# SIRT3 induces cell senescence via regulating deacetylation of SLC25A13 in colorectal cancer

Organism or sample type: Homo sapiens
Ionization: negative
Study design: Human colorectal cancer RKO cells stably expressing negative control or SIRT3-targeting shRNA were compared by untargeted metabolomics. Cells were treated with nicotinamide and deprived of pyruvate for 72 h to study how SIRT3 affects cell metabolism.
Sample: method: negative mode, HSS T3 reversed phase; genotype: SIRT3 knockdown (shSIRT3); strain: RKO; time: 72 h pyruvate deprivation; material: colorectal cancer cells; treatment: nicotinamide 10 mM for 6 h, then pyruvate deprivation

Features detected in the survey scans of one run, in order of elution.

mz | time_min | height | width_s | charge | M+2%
241.0493 | 10.16 | 8.0e5 | 6 | - | -
93.0327 | 10.16 | 3.5e5 | 9 | - | -
459.1642 | 10.16 | 2.6e5 | 17 | - | -
123.9001 | 10.18 | 2.5e5 | 60 | - | -
213.1117 | 10.20 | 5.3e5 | 8 | - | -
173.1166 | 10.20 | 4.1e5 | 7 | - | -
91.0281 | 10.20 | 3.0e5 | 4 | - | -
138.0290 | 10.20 | 2.2e5 | 42 | - | -
417.1805 | 10.23 | 3.5e5 | 4 | - | -
371.2425 | 10.23 | 3.0e5 | 16 | - | -
526.2208 | 10.25 | 1.9e6 | 5 | 1 | -
369.2266 | 10.25 | 8.1e5 | 13 | 1 | -
136.8613 | 10.25 | 3.4e5 | 42 | - | -
199.8034 | 10.25 | 2.6e5 | 39 | - | -
428.1112 | 10.25 | 2.3e5 | 5 | - | -
258.1521 | 10.25 | 2.3e5 | 4 | - | -
228.9927 | 10.25 | 1.8e5 | 82 | - | -
464.1839 | 10.26 | 4.1e5 | 6 | - | -
287.1389 | 10.26 | 3.0e5 | 6 | - | -
225.1118 | 10.30 | 4.1e5 | 9 | - | -
112.0497 | 10.30 | 3.1e5 | 92 | - | -
226.1070 | 10.31 | 8.0e5 | 9 | - | -
171.1009 | 10.31 | 4.5e5 | 27 | - | -
146.9215 | 10.33 | 2.5e5 | 161 | - | -
289.1003 | 10.35 | 6.8e5 | 6 | - | -
401.0769 | 10.35 | 2.7e5 | 6 | - | -
260.0916 | 10.36 | 7.3e5 | 6 | - | -
285.1250 | 10.36 | 5.5e5 | 36 | 1 | -
241.0709 | 10.36 | 4.9e5 | 93 | - | -
91.0282 | 10.36 | 3.1e5 | 11 | - | -
353.2319 | 10.36 | 1.7e5 | 8 | - | -
527.3542 | 10.38 | 1.5e6 | 5 | 1 | -
123.0545 | 10.38 | 4.4e5 | 64 | - | -
296.1125 | 10.38 | 3.3e5 | 8 | - | -
604.3251 | 10.38 | 2.5e5 | 8 | - | -
131.0348 | 10.38 | 1.7e5 | 10 | - | -
310.1624 | 10.40 | 1.2e6 | 5 | - | -
426.1435 | 10.40 | 6.4e5 | 5 | - | -
278.1515 | 10.40 | 4.1e5 | 5 | - | -
225.1483 | 10.40 | 3.5e5 | 5 | - | -
342.0996 | 10.40 | 3.4e5 | 5 | - | -
491.1905 | 10.40 | 2.4e5 | 8 | - | -
330.0971 | 10.40 | 1.7e5 | 4 | - | -
344.0998 | 10.40 | 1.7e5 | 4 | - | -
437.2849 | 10.41 | 2.1e6 | 52 | - | -
197.8063 | 10.41 | 6.5e5 | 28 | - | -
737.5058 | 10.41 | 6.5e5 | 6 | 1 | -
305.1705 | 10.41 | 6.5e5 | 5 | - | -
195.8092 | 10.41 | 5.1e5 | 26 | - | -
590.3442 | 10.41 | 2.3e5 | 80 | - | -
506.3313 | 10.41 | 2.1e5 | 6 | - | -
159.1009 | 10.43 | 4.8e5 | 6 | - | -
412.3164 | 10.45 | 1.3e6 | 4 | - | -
313.0973 | 10.45 | 1.7e5 | 9 | - | -
479.2953 | 10.46 | 1.3e6 | 84 | - | -
167.9299 | 10.46 | 7.7e5 | 56 | - | -
96.8355 | 10.46 | 3.0e5 | 9 | - | -
91.0282 | 10.46 | 2.5e5 | 9 | - | -
187.1323 | 10.46 | 1.7e5 | 49 | - | -
438.2872 | 10.48 | 3.6e5 | 39 | - | -
248.0962 | 10.51 | 8.7e5 | 5 | - | -
255.1161 | 10.51 | 5.0e5 | 5 | - | -
528.2922 | 10.51 | 4.1e5 | 5 | - | -
311.0920 | 10.51 | 3.3e5 | 5 | - | -
246.1122 | 10.51 | 2.7e5 | 5 | - | -
248.0788 | 10.53 | 1.1e6 | 90 | - | -
510.3183 | 10.53 | 3.3e5 | 55 | - | -
183.1374 | 10.53 | 2.2e5 | 11 | - | -
685.1979 | 10.55 | 1.8e6 | 16 | 1 | 12
255.0651 | 10.55 | 6.0e5 | 6 | - | -
443.1692 | 10.55 | 6.0e5 | 5 | - | -
227.1274 | 10.55 | 5.4e5 | 9 | - | -
540.3636 | 10.55 | 2.2e5 | 18 | - | -
367.2111 | 10.56 | 1.7e5 | 32 | - | -
173.1165 | 10.58 | 4.1e5 | 7 | - | -
226.0683 | 10.60 | 2.1e5 | 4 | - | -
248.5804 | 10.61 | 3.2e5 | 64 | - | -
635.2581 | 10.63 | 3.0e5 | 23 | - | -
931.6124 | 10.65 | 3.1e5 | 13 | - | -
91.0282 | 10.65 | 3.0e5 | 18 | - | -
504.2697 | 10.65 | 2.8e5 | 44 | - | -
554.3075 | 10.65 | 2.4e5 | 9 | - | -
498.2606 | 10.65 | 2.0e5 | 15 | - | -
165.9773 | 10.66 | 1.3e6 | 6 | - | -
181.9723 | 10.66 | 3.4e5 | 6 | - | -
169.9270 | 10.66 | 2.1e5 | 68 | - | -
185.1166 | 10.66 | 2.0e5 | 25 | - | -
546.2793 | 10.66 | 1.8e5 | 49 | - | -
443.1692 | 10.68 | 1.5e6 | 6 | 1 | -
489.1749 | 10.68 | 1.1e6 | 6 | 1 | -
154.9886 | 10.68 | 2.9e5 | 4 | - | -
285.2059 | 10.68 | 2.8e5 | 11 | - | -
298.1551 | 10.68 | 2.6e5 | 58 | - | -
685.2514 | 10.68 | 2.2e5 | 29 | - | -
183.0030 | 10.69 | 6.7e5 | 6 | - | -
369.2265 | 10.69 | 5.7e5 | 7 | 1 | -
657.3874 | 10.69 | 5.6e5 | 9 | 1 | -
151.0382 | 10.69 | 3.3e5 | 7 | - | -
821.5643 | 10.69 | 2.1e5 | 14 | - | -
118.0279 | 10.71 | 3.9e5 | 112 | - | -
497.1650 | 10.71 | 2.0e5 | 17 | - | -
229.1431 | 10.73 | 9.5e5 | 5 | - | -
387.2849 | 10.73 | 4.7e5 | 5 | - | -
129.9739 | 10.73 | 4.0e5 | 90 | - | -
475.1960 | 10.73 | 4.0e5 | 5 | - | -
689.2614 | 10.73 | 2.1e5 | 20 | - | -
557.3184 | 10.74 | 2.0e6 | 34 | - | -
152.0335 | 10.74 | 6.7e5 | 5 | - | -
540.2946 | 10.76 | 8.0e5 | 20 | - | -
609.3192 | 10.76 | 7.8e5 | 22 | - | -
256.1906 | 10.76 | 3.6e5 | 5 | - | -
353.2317 | 10.76 | 3.2e5 | 9 | - | -
409.2342 | 10.76 | 2.5e5 | 21 | - | -
1035.6597 | 10.78 | 1.8e6 | 14 | 1 | 20
209.0653 | 10.78 | 2.7e5 | 98 | - | -
376.2688 | 10.78 | 2.6e5 | 5 | - | -
540.2734 | 10.78 | 2.5e5 | 23 | - | -
540.3843 | 10.78 | 2.4e5 | 17 | - | -
540.7432 | 10.78 | 1.9e5 | 14 | - | -
624.2893 | 10.78 | 1.7e5 | 20 | - | -
134.0453 | 10.79 | 2.0e6 | 74 | - | -
491.1907 | 10.79 | 1.4e6 | 5 | 1 | -
445.1850 | 10.79 | 3.6e5 | 12 | - | -
255.2316 | 10.79 | 2.1e5 | 21 | - | -
96.8359 | 10.81 | 6.3e5 | 24 | - | -
558.3224 | 10.81 | 5.8e5 | 21 | - | -
688.2591 | 10.81 | 5.7e5 | 24 | - | -
578.2839 | 10.81 | 2.7e5 | 25 | - | -
182.0078 | 10.81 | 2.6e5 | 22 | - | -
429.0783 | 10.81 | 2.6e5 | 31 | - | -
135.0831 | 10.81 | 2.5e5 | 28 | - | -
579.3385 | 10.81 | 2.4e5 | 20 | - | -
539.9258 | 10.81 | 2.0e5 | 14 | - | -
610.3214 | 10.81 | 1.8e5 | 15 | - | -
686.2575 | 10.82 | 3.7e5 | 34 | - | -
327.1788 | 10.82 | 2.9e5 | 77 | - | -
253.1433 | 10.84 | 1.1e6 | 6 | - | -
612.2583 | 10.84 | 7.6e5 | 25 | 1 | -
578.3567 | 10.84 | 3.6e5 | 15 | - | -
584.3554 | 10.84 | 3.4e5 | 25 | - | -
592.2994 | 10.84 | 2.4e5 | 27 | - | -
760.4769 | 10.84 | 1.9e5 | 24 | - | -
528.2712 | 10.86 | 6.0e5 | 75 | 1 | -
267.1426 | 10.86 | 4.3e5 | 42 | - | -
690.2550 | 10.86 | 2.4e5 | 22 | - | -
554.3803 | 10.86 | 2.3e5 | 33 | - | -
241.1433 | 10.86 | 2.2e5 | 18 | - | -
558.2812 | 10.87 | 4.8e5 | 67 | - | -
555.2708 | 10.87 | 3.9e5 | 70 | - | -
582.2815 | 10.87 | 2.9e5 | 56 | - | -
468.2710 | 10.89 | 1.9e6 | 5 | 1 | -
522.2816 | 10.89 | 1.2e6 | 77 | - | -
885.5458 | 10.89 | 1.1e6 | 68 | - | -
483.2709 | 10.89 | 9.9e5 | 76 | 1 | -
469.2551 | 10.89 | 4.0e5 | 60 | - | -
569.2706 | 10.89 | 2.8e5 | 77 | - | -
149.0589 | 10.89 | 2.2e5 | 10 | - | -
173.9244 | 10.91 | 6.7e5 | 37 | - | -
173.1165 | 10.92 | 6.8e5 | 6 | - | -
484.2651 | 10.92 | 5.4e5 | 5 | - | -
884.5341 | 10.92 | 4.6e5 | 68 | - | -
91.0282 | 10.92 | 3.1e5 | 10 | - | -
200.1177 | 10.94 | 1.5e6 | 9 | 1 | -
324.1988 | 10.94 | 1.1e6 | 5 | 1 | -
269.1383 | 10.94 | 8.0e5 | 8 | - | -
169.0852 | 10.94 | 2.6e5 | 6 | - | -
163.8956 | 10.94 | 2.1e5 | 16 | - | -
370.2770 | 10.94 | 1.7e5 | 16 | - | -
259.1553 | 10.94 | 1.7e5 | 5 | - | -
213.0138 | 10.94 | 1.7e5 | 9 | - | -
481.0400 | 10.96 | 4.7e5 | 4 | - | -
599.3179 | 10.97 | 2.1e6 | 89 | - | -
343.0709 | 10.97 | 1.3e6 | 7 | 1 | -
297.1181 | 10.97 | 1.1e6 | 5 | - | -
329.2319 | 10.97 | 8.7e5 | 10 | 1 | -
787.5295 | 10.97 | 6.8e5 | 69 | - | -
251.1127 | 10.97 | 4.7e5 | 5 | - | -
857.5147 | 10.97 | 4.7e5 | 85 | 1 | -
171.0182 | 10.97 | 4.4e5 | 84 | - | -
227.1273 | 10.97 | 2.7e5 | 7 | - | -
119.0232 | 10.97 | 1.9e5 | 11 | - | -
439.1509 | 10.99 | 1.5e6 | 4 | 1 | 26
266.1502 | 10.99 | 1.2e6 | 43 | - | -
883.5309 | 10.99 | 8.6e5 | 75 | - | -
760.5105 | 10.99 | 4.8e5 | 87 | 1 | -
595.2868 | 10.99 | 2.7e5 | 67 | - | -
887.5540 | 10.99 | 2.3e5 | 72 | - | -
333.1340 | 10.99 | 1.9e5 | 24 | - | -
496.2664 | 10.99 | 1.8e5 | 23 | - | -
290.1961 | 11.00 | 2.6e5 | 4 | - | -
172.0784 | 11.00 | 2.1e5 | 6 | - | -
559.2849 | 11.00 | 1.9e5 | 38 | - | -
289.0679 | 11.02 | 1.0e6 | 6 | - | -
716.4122 | 11.02 | 4.3e5 | 4 | - | -
350.0081 | 11.02 | 3.2e5 | 5 | - | -
138.0654 | 11.02 | 3.1e5 | 161 | - | -
821.5651 | 11.02 | 2.8e5 | 47 | - | -
177.0903 | 11.02 | 2.6e5 | 4 | - | -
153.8668 | 11.02 | 2.1e5 | 16 | - | -
121.0388 | 11.02 | 1.9e5 | 20 | - | -
397.2245 | 11.02 | 1.9e5 | 31 | - | -
90.0079 | 11.02 | 1.9e5 | 10 | - | -
786.5259 | 11.04 | 1.5e6 | 70 | - | -
438.2974 | 11.04 | 1.3e6 | 19 | 1 | -
810.5258 | 11.04 | 7.7e5 | 71 | - | -
612.3489 | 11.04 | 6.4e5 | 28 | - | -
886.5496 | 11.04 | 6.2e5 | 68 | - | -
369.0112 | 11.04 | 2.3e5 | 4 | - | -
835.5294 | 11.05 | 1.3e6 | 79 | 1 | -
243.1588 | 11.05 | 1.1e6 | 6 | - | -
481.2555 | 11.05 | 4.4e5 | 84 | - | -
494.2867 | 11.05 | 2.7e5 | 5 | - | -
187.1323 | 11.07 | 4.1e5 | 6 | - | -
447.0890 | 11.07 | 2.3e5 | 20 | - | -
171.9452 | 11.07 | 2.3e5 | 60 | - | -
859.5263 | 11.07 | 1.7e5 | 34 | - | -
258.1521 | 11.09 | 9.1e5 | 16 | - | -
380.2191 | 11.09 | 9.0e5 | 5 | - | -
523.2851 | 11.09 | 3.7e5 | 66 | - | -
470.2868 | 11.10 | 5.7e5 | 5 | - | -
621.3020 | 11.10 | 5.1e5 | 71 | - | -
530.2839 | 11.10 | 3.1e5 | 19 | - | -
582.3385 | 11.10 | 2.7e5 | 21 | - | -
422.2298 | 11.12 | 7.9e5 | 5 | - | -
286.1284 | 11.12 | 7.6e5 | 5 | - | -
722.5097 | 11.12 | 2.7e5 | 18 | - | -
91.0282 | 11.12 | 2.5e5 | 10 | - | -
562.2218 | 11.12 | 2.1e5 | 10 | - | -
525.3008 | 11.12 | 1.9e5 | 17 | - | -
466.2918 | 11.13 | 1.6e6 | 20 | 1 | -
468.2713 | 11.13 | 6.5e5 | 5 | - | -
508.3382 | 11.13 | 4.2e5 | 28 | - | -
166.0491 | 11.13 | 3.5e5 | 7 | - | -
498.2820 | 11.13 | 2.8e5 | 4 | - | -
613.3526 | 11.13 | 2.2e5 | 31 | - | -
491.1905 | 11.15 | 1.0e6 | 6 | - | -
636.3469 | 11.15 | 3.4e5 | 16 | 1 | -
193.0853 | 11.15 | 2.7e5 | 4 | - | -
445.1847 | 11.15 | 2.6e5 | 4 | - | -
538.3491 | 11.15 | 1.9e5 | 18 | - | -
510.2809 | 11.17 | 1.6e6 | 6 | 1 | -
556.3169 | 11.17 | 1.2e6 | 19 | - | -
331.2476 | 11.17 | 5.3e5 | 8 | - | -
473.1797 | 11.17 | 4.3e5 | 7 | - | -
507.2708 | 11.17 | 4.0e5 | 89 | - | -
104.0235 | 11.17 | 2.0e5 | 22 | - | -
448.3051 | 11.18 | 3.8e5 | 5 | - | -
566.3813 | 11.18 | 1.9e5 | 7 | - | -
446.2295 | 11.20 | 6.5e5 | 5 | - | -
811.5292 | 11.22 | 4.2e5 | 74 | 1 | -
585.3495 | 11.22 | 1.9e5 | 23 | - | -
187.1053 | 11.22 | 1.7e5 | 30 | - | -
282.2062 | 11.23 | 1.0e6 | 6 | - | -
241.1432 | 11.23 | 7.0e5 | 6 | - | -
673.3747 | 11.23 | 5.2e5 | 5 | 1 | -
534.2809 | 11.25 | 6.4e5 | 6 | 1 | -
815.5525 | 11.25 | 2.7e5 | 61 | - | -
283.2267 | 11.25 | 1.8e5 | 21 | - | -
214.1334 | 11.27 | 9.5e5 | 9 | - | -
313.2372 | 11.27 | 9.1e5 | 11 | - | -
600.3214 | 11.27 | 7.7e5 | 81 | - | -
227.1274 | 11.27 | 5.8e5 | 6 | - | -
321.1306 | 11.27 | 4.1e5 | 4 | - | -
287.2215 | 11.27 | 4.0e5 | 8 | - | -
299.1486 | 11.27 | 3.4e5 | 4 | - | -
791.5595 | 11.27 | 3.3e5 | 52 | - | -
382.0709 | 11.27 | 1.7e5 | 4 | - | -
491.1906 | 11.28 | 1.1e6 | 6 | 1 | -
351.2161 | 11.28 | 7.8e5 | 6 | - | -
96.8357 | 11.28 | 7.0e5 | 29 | - | -
504.3075 | 11.28 | 3.3e5 | 43 | - | -
526.2555 | 11.28 | 3.1e5 | 50 | - | -
833.6033 | 11.28 | 2.8e5 | 61 | - | -
507.2900 | 11.28 | 2.0e5 | 33 | - | -
773.5127 | 11.28 | 1.8e5 | 17 | - | -
558.3109 | 11.30 | 4.7e5 | 13 | - | -
610.3698 | 11.30 | 2.6e5 | 14 | - | -
634.3312 | 11.31 | 1.8e6 | 20 | 1 | -
638.2742 | 11.31 | 9.2e5 | 14 | 1 | -
583.3341 | 11.31 | 9.1e5 | 21 | 1 | -
546.2819 | 11.31 | 3.2e5 | 5 | - | -
714.2742 | 11.31 | 3.1e5 | 21 | - | -
616.3596 | 11.31 | 2.6e5 | 24 | - | -
453.1777 | 11.31 | 2.2e5 | 16 | - | -
437.2659 | 11.31 | 2.2e5 | 28 | - | -
353.0475 | 11.33 | 1.0e6 | 5 | - | -
187.1323 | 11.33 | 7.7e5 | 6 | - | -
497.3465 | 11.33 | 5.1e5 | 6 | - | -
620.2895 | 11.33 | 4.9e5 | 49 | - | -
435.2496 | 11.33 | 3.9e5 | 52 | - | -
604.3712 | 11.33 | 2.9e5 | 6 | - | -
794.5423 | 11.33 | 2.3e5 | 59 | - | -
215.1638 | 11.33 | 1.9e5 | 17 | - | -
856.6023 | 11.33 | 1.9e5 | 40 | - | -
622.3051 | 11.33 | 1.8e5 | 31 | - | -
552.2709 | 11.35 | 3.5e5 | 86 | - | -
511.3028 | 11.35 | 3.3e5 | 67 | - | -
211.1325 | 11.35 | 3.2e5 | 5 | - | -
604.3003 | 11.35 | 2.4e5 | 14 | - | -
259.1539 | 11.35 | 2.2e5 | 5 | - | -
257.1746 | 11.36 | 3.6e5 | 9 | - | -
452.3127 | 11.36 | 3.0e5 | 20 | - | -
601.3237 | 11.36 | 2.1e5 | 40 | - | -
762.5255 | 11.38 | 9.8e5 | 77 | 1 | -
506.2869 | 11.38 | 6.8e5 | 74 | - | -
586.3429 | 11.38 | 6.5e5 | 4 | - | -
722.4948 | 11.38 | 5.8e5 | 67 | 1 | -
283.1361 | 11.38 | 5.3e5 | 45 | - | -
496.3027 | 11.38 | 5.0e5 | 6 | - | -
856.6592 | 11.38 | 3.8e5 | 53 | 1 | -
533.2865 | 11.38 | 2.9e5 | 50 | - | -
584.2966 | 11.38 | 2.0e5 | 59 | - | -
851.5603 | 11.40 | 4.2e5 | 76 | - | -
415.3159 | 11.40 | 3.4e5 | 4 | - | -
434.1746 | 11.40 | 3.0e5 | 24 | - | -
554.2865 | 11.40 | 2.9e5 | 65 | - | -
773.5781 | 11.40 | 2.4e5 | 35 | - | -
876.5718 | 11.40 | 2.1e5 | 51 | - | -
865.4986 | 11.40 | 2.1e5 | 47 | - | -
89.5101 | 11.40 | 2.0e5 | 25 | - | -
873.5633 | 11.40 | 1.8e5 | 12 | - | -
287.2216 | 11.41 | 6.6e5 | 6 | - | -
525.3373 | 11.41 | 5.2e5 | 17 | - | -
305.2474 | 11.41 | 3.6e5 | 21 | - | -
817.6124 | 11.41 | 2.0e5 | 26 | - | -
424.2453 | 11.43 | 1.3e6 | 5 | - | -
464.3133 | 11.43 | 1.1e6 | 25 | - | -
791.5966 | 11.43 | 8.4e5 | 83 | - | -
854.5857 | 11.43 | 2.7e5 | 61 | - | -
850.5567 | 11.45 | 7.4e5 | 72 | - | -
335.2215 | 11.45 | 2.1e5 | 14 | - | -
524.3336 | 11.46 | 1.8e6 | 17 | - | -
719.5317 | 11.46 | 8.8e5 | 62 | 1 | -
820.5641 | 11.46 | 2.5e5 | 53 | - | -
86.3954 | 11.46 | 2.0e5 | 54 | - | -
313.1633 | 11.46 | 1.9e5 | 18 | - | -
83.1691 | 11.46 | 1.8e5 | 13 | - | -
874.4865 | 11.46 | 1.8e5 | 33 | - | -
750.5241 | 11.48 | 1.8e6 | 71 | 1 | -
790.5933 | 11.48 | 1.5e6 | 83 | - | -
828.5726 | 11.48 | 1.5e6 | 83 | - | -
597.3021 | 11.48 | 1.3e6 | 105 | 1 | -
619.2863 | 11.48 | 1.3e6 | 73 | - | -
509.2863 | 11.48 | 1.3e6 | 62 | 1 | -
855.6561 | 11.48 | 5.4e5 | 57 | - | -
572.2898 | 11.48 | 4.3e5 | 33 | - | -
89.1746 | 11.48 | 4.1e5 | 77 | - | -
816.6089 | 11.48 | 3.7e5 | 53 | - | -
494.2509 | 11.48 | 3.2e5 | 60 | - | -
83.0640 | 11.48 | 3.1e5 | 71 | - | -
829.6399 | 11.48 | 3.0e5 | 52 | - | -
328.2301 | 11.48 | 2.9e5 | 22 | - | -
870.5439 | 11.48 | 2.8e5 | 55 | - | -
818.5871 | 11.48 | 2.3e5 | 91 | - | -
89.1730 | 11.48 | 2.3e5 | 76 | - | -
83.0625 | 11.48 | 1.8e5 | 57 | - | -
806.5795 | 11.49 | 1.5e6 | 87 | 1 | -
826.5570 | 11.49 | 1.5e6 | 74 | - | -
745.5481 | 11.49 | 1.1e6 | 61 | 1 | -
788.5404 | 11.49 | 1.0e6 | 76 | - | -
824.5415 | 11.49 | 9.7e5 | 70 | - | -
746.4940 | 11.49 | 7.7e5 | 67 | 1 | -
798.5257 | 11.49 | 7.4e5 | 65 | 1 | -
86.2839 | 11.49 | 4.2e5 | 78 | - | -
465.3162 | 11.49 | 3.2e5 | 21 | - | -
793.5337 | 11.49 | 3.2e5 | 58 | - | -
844.5286 | 11.49 | 3.1e5 | 38 | - | -
207.1375 | 11.49 | 2.9e5 | 6 | - | -
872.5605 | 11.49 | 2.8e5 | 48 | - | -
86.0600 | 11.49 | 2.6e5 | 67 | - | -
405.1723 | 11.49 | 2.5e5 | 25 | - | -
721.4824 | 11.49 | 2.4e5 | 39 | - | -
818.5508 | 11.49 | 2.4e5 | 45 | - | -
86.2824 | 11.49 | 2.2e5 | 79 | - | -
283.1902 | 11.49 | 2.1e5 | 57 | - | -
89.2861 | 11.49 | 2.0e5 | 60 | - | -
792.5695 | 11.49 | 1.9e5 | 10 | - | -
494.3232 | 11.49 | 1.8e5 | 18 | - | -
524.2973 | 11.51 | 1.2e6 | 23 | 1 | -
762.5624 | 11.51 | 9.1e5 | 80 | - | -
466.3283 | 11.51 | 4.1e5 | 26 | - | -
89.3986 | 11.51 | 4.1e5 | 85 | - | -
773.5134 | 11.51 | 2.1e5 | 34 | - | -
213.1481 | 11.51 | 1.8e5 | 9 | - | -
788.5782 | 11.53 | 6.1e5 | 54 | 1 | -
687.4774 | 11.53 | 1.7e5 | 41 | - | -
299.2577 | 11.54 | 2.6e5 | 14 | - | -
309.1695 | 11.54 | 2.4e5 | 6 | - | -
287.2216 | 11.56 | 6.7e5 | 5 | - | -
630.3693 | 11.56 | 4.7e5 | 4 | - | -
763.5650 | 11.56 | 4.2e5 | 68 | - | -
814.5936 | 11.56 | 2.3e5 | 43 | - | -
819.5500 | 11.56 | 2.3e5 | 45 | - | -
210.0759 | 11.56 | 2.2e5 | 5 | - | -
801.5449 | 11.58 | 1.6e6 | 81 | - | -
832.5979 | 11.58 | 9.3e5 | 82 | - | -
360.2741 | 11.58 | 9.1e5 | 6 | - | -
827.5605 | 11.58 | 7.1e5 | 80 | - | -
492.3077 | 11.58 | 6.6e5 | 17 | - | -
790.5558 | 11.58 | 6.2e5 | 83 | - | -
